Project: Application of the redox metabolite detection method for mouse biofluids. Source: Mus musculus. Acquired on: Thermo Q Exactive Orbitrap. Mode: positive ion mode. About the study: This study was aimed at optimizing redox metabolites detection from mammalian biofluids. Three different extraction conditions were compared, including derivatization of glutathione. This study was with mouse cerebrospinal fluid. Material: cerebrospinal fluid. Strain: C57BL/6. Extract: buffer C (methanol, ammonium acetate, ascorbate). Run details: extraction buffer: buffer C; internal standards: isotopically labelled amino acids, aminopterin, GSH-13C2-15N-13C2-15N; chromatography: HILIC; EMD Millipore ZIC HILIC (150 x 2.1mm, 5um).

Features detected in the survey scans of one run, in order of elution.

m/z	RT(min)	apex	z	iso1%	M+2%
139.087	18.46	2.1e4	-	-	-
339.131	18.46	1.9e4	-	-	-
155.070	18.46	1.7e4	-	-	-
371.315	18.48	2.6e4	-	-	-
539.162	18.48	2.0e4	-	-	-
239.128	18.48	2.0e4	-	-	-
277.957	18.48	1.9e4	-	-	-
145.019	18.51	2.2e4	-	-	-
195.088	18.51	2.0e4	-	-	-
526.431	18.51	1.9e4	-	-	-
168.158	18.51	1.6e4	-	-	-
228.170	18.51	1.6e4	-	-	-
136.112	18.51	1.5e4	-	-	-
183.138	18.53	2.7e4	-	-	-
143.081	18.53	2.5e4	-	-	-
99.055	18.53	1.8e4	-	-	-
112.076	18.53	1.8e4	-	-	-
154.050	18.53	1.7e4	-	-	-
195.138	18.53	1.4e4	-	-	-
140.082	18.53	1.4e4	-	-	-
116.107	18.56	5.8e4	-	-	-
185.184	18.56	4.0e4	-	-	-
300.201	18.56	2.0e4	-	-	-
129.139	18.56	2.0e4	-	-	-
444.331	18.56	1.7e4	-	-	-
112.039	18.56	1.7e4	-	-	-
193.122	18.58	2.6e4	-	-	-
154.133	18.58	1.9e4	-	-	-
163.112	18.58	1.7e4	-	-	-
98.984	18.61	4.1e4	-	-	-
123.092	18.61	1.9e4	-	-	-
312.227	18.61	1.6e4	-	-	-
125.038	18.64	3.6e4	-	-	-
118.123	18.64	1.4e4	-	-	-
236.113	18.66	3.0e4	-	-	-
198.962	18.66	2.5e4	-	-	-
137.096	18.66	2.1e4	-	-	-
200.128	18.66	1.9e4	-	-	-
152.071	18.66	1.8e4	-	-	-
184.133	18.66	1.8e4	-	-	-
145.122	18.66	1.7e4	-	-	-
112.095	18.69	2.3e4	-	-	-
297.925	18.69	2.3e4	-	-	-
412.850	18.69	1.9e4	-	-	-
154.123	18.69	1.9e4	-	-	-
760.218	18.69	1.8e4	-	-	-
129.066	18.69	1.6e4	-	-	-
334.873	18.71	3.2e4	-	-	-
375.902	18.71	3.0e4	-	-	-
175.112	18.71	2.5e4	-	-	-
208.133	18.71	2.3e4	-	-	-
184.920	18.71	1.7e4	-	-	-
374.866	18.71	1.6e4	-	-	-
202.068	18.74	3.8e4	-	-	-
125.037	18.74	2.6e4	-	-	-
177.112	18.74	2.2e4	-	-	-
335.907	18.74	2.1e4	-	-	-
134.118	18.74	1.9e4	-	-	-
448.290	18.74	1.7e4	-	-	-
262.143	18.74	1.6e4	-	-	-
332.005	18.76	2.9e4	-	-	-
234.149	18.76	2.4e4	-	-	-
170.165	18.76	2.0e4	-	-	-
187.180	18.76	1.6e4	-	-	-
219.983	18.79	6.8e4	-	-	-
400.882	18.79	2.3e4	-	-	-
215.164	18.79	2.2e4	-	-	-
124.076	18.79	2.0e4	-	-	-
96.044	18.79	1.8e4	-	-	-
131.118	18.79	1.8e4	-	-	-
114.055	18.79	1.6e4	-	-	-
174.001	18.81	7.7e4	-	-	-
196.967	18.81	4.7e4	-	-	-
340.915	18.81	2.6e4	-	-	-
195.983	18.81	2.2e4	-	-	-
279.180	18.81	1.8e4	-	-	-
218.895	18.81	1.7e4	-	-	-
144.102	18.81	1.7e4	-	-	-
148.025	18.81	1.6e4	-	-	-
400.856	18.84	4.0e4	-	-	-
664.462	18.84	2.6e4	-	-	-
126.128	18.84	2.5e4	-	-	-
438.378	18.84	2.3e4	-	-	-
151.121	18.84	2.2e4	-	-	-
187.133	18.84	2.0e4	-	-	-
118.065	18.84	2.0e4	-	-	-
140.082	18.84	1.9e4	-	-	-
88.112	18.84	1.9e4	-	-	-
440.837	18.84	1.8e4	-	-	-
113.071	18.84	1.6e4	-	-	-
120.024	18.86	8.0e4	-	-	-
482.404	18.86	2.4e4	-	-	-
180.102	18.86	2.4e4	-	-	-
154.134	18.86	2.2e4	-	-	-
126.103	18.86	2.2e4	-	-	-
158.137	18.86	2.0e4	-	-	-
416.373	18.86	2.0e4	-	-	-
170.129	18.86	1.9e4	-	-	-
422.864	18.89	4.1e4	-	-	-
221.074	18.89	1.8e4	-	-	-
